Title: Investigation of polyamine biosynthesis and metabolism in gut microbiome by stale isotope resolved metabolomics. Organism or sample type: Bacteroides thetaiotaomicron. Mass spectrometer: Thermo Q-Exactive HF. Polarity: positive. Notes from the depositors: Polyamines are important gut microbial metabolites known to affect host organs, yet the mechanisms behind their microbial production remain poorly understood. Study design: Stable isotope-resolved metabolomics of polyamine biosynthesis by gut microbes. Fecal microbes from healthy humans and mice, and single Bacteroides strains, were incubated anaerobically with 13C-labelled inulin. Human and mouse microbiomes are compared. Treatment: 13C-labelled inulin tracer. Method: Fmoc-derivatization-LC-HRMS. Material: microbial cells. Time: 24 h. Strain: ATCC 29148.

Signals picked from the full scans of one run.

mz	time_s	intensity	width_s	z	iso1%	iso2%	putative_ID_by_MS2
159.969	33	9.0e6	2	-	-	-
148.977	34	8.3e6	3	-	-	-
158.003	39	2.2e7	13	1	5	-
102.013	39	8.5e6	7	-	-	-
120.024	42	2.3e7	14	1	2	1
143.040	42	1.6e7	13	1	4	-
130.008	42	1.3e7	14	-	-	-
102.013	42	8.4e6	4	1	3	-
104.107	50	1.7e7	2	-	-	-	C5H14NO [M]+
158.964	54	3.7e7	5	-	-	-
226.951	55	2.0e8	9	1	4	1
430.914	55	5.9e7	8	1	8	3
362.926	55	4.7e7	8	1	6	2
90.977	55	3.8e7	10	1	1	1
498.901	55	3.5e7	8	1	8	3
702.863	55	3.4e7	7	1	12	4
566.889	55	3.1e7	8	1	10	3
634.876	55	3.0e7	7	1	12	4
770.850	55	2.9e7	7	1	12	4
838.838	55	2.2e7	7	1	13	4
906.825	55	1.1e7	7	1	15	4
294.939	55	1.1e7	8	1	5	2
736.857	55	9.9e6	7	1	14	-
804.844	55	8.1e6	7	1	13	-
668.869	55	7.9e6	7	1	9	-
104.107	55	7.9e7	6	1	0	-
242.925	55	9.2e6	8	1	4	7
136.062	58	2.4e7	9	1	8	-	C5H6N5+
499.935	59	9.9e6	3	1	10	3
431.948	59	9.9e6	4	1	10	-
159.998	59	2.2e8	3	-	-	-
295.973	59	3.8e7	5	1	7	1
254.161	59	1.5e7	12	1	11	-
364.995	61	1.9e7	5	1	11	-
268.104	62	9.4e6	14	1	21	11	C10H13N5O4 [M+H]+
121.065	63	9.8e6	13	1	11	-
159.998	64	4.3e8	5	1	5	1
297.007	64	5.8e7	9	1	8	2
434.016	64	4.5e7	8	1	13	-
571.025	64	3.0e7	8	1	20	5
175.972	64	2.0e7	9	1	4	8
116.035	65	9.3e6	15	-	-	-
227.079	65	1.2e7	9	1	13	-
159.998	66	3.6e8	5	-	-	-
334.155	66	3.0e7	12	1	20	2	C20H20N3O2+
325.191	66	2.7e7	13	1	23	-	C20H25N2O2+
251.150	66	1.1e7	11	1	15	-
430.244	66	9.9e6	11	1	23	6
284.101	66	9.7e6	10	1	14	-
166.086	67	1.9e8	12	1	10	-	C9H12NO2+
120.081	67	1.5e8	13	-	-	-	C8H10N+
188.071	67	7.9e7	14	1	13	-
311.175	67	3.5e7	13	1	21	-
263.139	67	2.3e7	12	1	19	4
229.155	67	2.2e7	11	1	13	-
378.145	67	1.2e7	13	-	-	-
250.116	67	9.4e6	10	1	9	-
316.212	67	9.2e6	11	1	19	-
270.193	67	9.1e6	10	1	14	-	C12H24N5O2+
103.055	68	1.2e7	13	1	9	-
205.097	68	5.5e7	13	1	12	-	Tryptophan, C11H12N2O2 [M+H]+
121.084	69	1.3e7	13	1	5	-
155.082	69	3.9e7	20	1	8	-	C7H10N2O2 [M+H]+
169.097	69	2.5e7	17	1	9	-
171.113	69	1.1e7	19	-	-	-
199.108	69	9.0e6	18	1	12	-
197.129	73	1.8e7	17	-	-	-
261.124	74	1.1e7	18	1	17	-	C14H17N2O3+
255.019	77	9.0e6	16	-	-	-
227.024	82	1.1e7	26	1	8	-
199.030	82	9.6e6	25	1	7	3
130.008	87	7.9e6	3	-	-	-
181.065	87	1.1e7	135	-	-	-	C13H9O+
120.024	90	1.5e7	12	-	-	-
130.008	91	8.6e6	4	-	-	-
116.035	91	8.3e6	11	-	-	-
120.081	95	1.8e7	9	1	9	-	C8H10N+
130.008	95	1.0e7	4	-	-	-
130.008	100	1.1e7	6	-	-	-
130.008	103	1.2e7	3	-	-	-
158.003	104	2.3e7	24	-	-	-
120.024	105	2.3e7	17	-	-	-
120.024	113	2.2e7	8	-	-	-
130.008	113	1.3e7	8	-	-	-
158.003	115	2.5e7	17	-	-	-
120.024	121	2.5e7	17	1	2	-
130.008	121	1.4e7	4	-	-	-
102.013	121	9.4e6	14	-	-	-
130.008	125	1.3e7	3	-	-	-
205.097	135	1.4e7	16	1	12	-	Tryptophan, C11H12N2O2 [M+H]+
102.013	135	8.8e6	10	-	-	-
188.071	135	2.1e7	15	1	12	-
120.024	141	2.5e7	9	-	-	-
130.008	141	1.4e7	3	-	-	-
102.013	145	8.1e6	2	-	-	-
130.008	145	1.2e7	4	-	-	-
158.003	147	2.3e7	2	-	-	-
102.013	147	8.4e6	3	-	-	-
130.008	147	1.3e7	2	-	-	-
130.008	150	1.2e7	3	-	-	-
102.013	150	8.1e6	3	-	-	-
130.008	152	1.3e7	3	-	-	-
102.013	152	8.4e6	3	-	-	-
102.013	157	8.1e6	5	-	-	-
158.003	163	2.5e7	24	-	-	-
102.013	165	8.0e6	5	-	-	-
102.013	170	8.4e6	5	-	-	-
120.024	176	2.3e7	31	-	-	-
102.013	177	8.2e6	8	-	-	-
158.003	184	2.4e7	11	-	-	-
130.008	184	1.3e7	22	-	-	-
102.013	188	8.1e6	8	-	-	-
261.123	189	9.6e6	26	1	16	-	cyclo(tyrosyl-prolyl), C14H16N2O3 [M+H]+
120.024	191	2.1e7	2	-	-	-
130.008	191	1.2e7	5	-	-	-
102.013	191	8.2e6	5	-	-	-
120.024	195	2.1e7	7	-	-	-
130.008	198	1.2e7	5	-	-	-
120.024	200	2.1e7	4	-	-	-
197.129	200	1.7e7	22	1	11	1
102.013	200	8.1e6	11	-	-	-
232.022	207	1.1e7	37	1	8	1
130.008	213	1.2e7	11	-	-	-
120.024	217	2.1e7	16	-	-	-
102.013	217	8.3e6	5	-	-	-
130.008	219	1.2e7	6	-	-	-
227.139	220	1.3e7	13	-	-	-	C11H19N2O3+
102.013	220	9.1e6	3	-	-	-
102.013	223	8.5e6	4	-	-	-
158.003	227	2.7e7	60	-	-	-
102.013	227	9.2e6	4	-	-	-
120.024	229	2.2e7	6	-	-	-
185.129	229	1.5e7	19	1	11	-
102.013	233	8.8e6	8	-	-	-
120.024	239	2.2e7	7	-	-	-
130.008	239	1.3e7	12	-	-	-
102.013	239	1.0e7	11	-	-	-
219.113	244	8.2e6	12	1	14	-	C12H15N2O2+
130.008	245	1.3e7	8	-	-	-
120.024	246	2.0e7	5	-	-	-
120.024	252	2.1e7	7	-	-	-
102.013	252	9.0e6	9	-	-	-
130.008	253	1.2e7	3	-	-	-
120.024	261	2.0e7	23	-	-	-
130.008	261	1.1e7	7	-	-	-
211.144	262	8.9e7	38	1	12	1
130.008	270	1.1e7	4	-	-	-
430.244	271	1.7e7	9	1	26	4
102.013	271	8.9e6	10	-	-	-
130.008	273	1.2e7	4	-	-	-
130.008	277	9.7e6	2	-	-	-
130.008	279	1.1e7	4	-	-	-
120.024	290	1.8e7	50	-	-	-
130.008	290	1.1e7	7	-	-	-
102.013	290	8.9e6	5	-	-	-
130.008	293	9.7e6	8	-	-	-
245.129	295	1.1e8	29	1	16	1
130.008	301	9.7e6	4	-	-	-
102.013	301	9.0e6	6	-	-	-
213.160	306	2.6e7	14	1	12	-
102.013	307	8.6e6	4	-	-	-
130.008	309	1.1e7	9	-	-	-
102.013	311	8.1e6	4	-	-	-
90.526	312	9.5e6	51	-	-	-
102.013	315	7.9e6	12	-	-	-
214.050	326	1.3e7	18	1	12	1
99.532	326	8.8e6	27	-	-	-
90.526	326	8.6e6	5	-	-	-
378.145	327	4.7e7	9	1	24	3	C21H20N3O4+
334.155	336	2.0e8	9	1	21	2	C20H20N3O2+
266.060	336	1.3e7	31	-	-	-
238.066	336	9.5e6	31	-	-	-
311.175	338	2.2e8	10	1	21	2
338.097	338	4.5e7	18	1	21	3
356.107	338	2.1e7	16	1	21	3
248.050	341	3.1e7	32	-	-	-
99.532	342	1.0e7	6	-	-	-
90.526	342	1.1e7	17	-	-	-
349.191	344	1.2e7	11	1	21	2	C22H25N2O2+
179.086	347	1.8e7	22	1	16	-
325.191	348	5.3e8	10	1	22	3	C20H25N2O2+
353.197	352	1.0e7	11	1	20	3	C20H25N4O2+
227.175	355	1.5e7	20	1	14	1	C12H23N2O2+
264.232	355	1.0e7	13	1	18	-	C17H30NO+
261.160	357	1.1e7	17	1	16	-
130.008	357	9.5e6	7	-	-	-
102.013	359	8.0e6	4	-	-	-
120.024	360	1.6e7	21	-	-	-
90.526	360	9.8e6	12	-	-	-
99.532	361	1.1e7	17	-	-	-
158.003	363	3.1e7	55	-	-	-
102.013	364	8.8e6	6	-	-	-
99.532	364	8.5e6	3	-	-	-
369.181	367	4.0e7	13	1	24	4	C21H25N2O4+
90.526	367	1.1e7	11	-	-	-
99.532	367	1.0e7	11	-	-	-
130.008	367	1.0e7	7	-	-	-
120.024	367	1.6e7	9	1	3	-
398.342	370	1.4e8	10	1	30	4
130.008	371	9.9e6	7	1	4	-
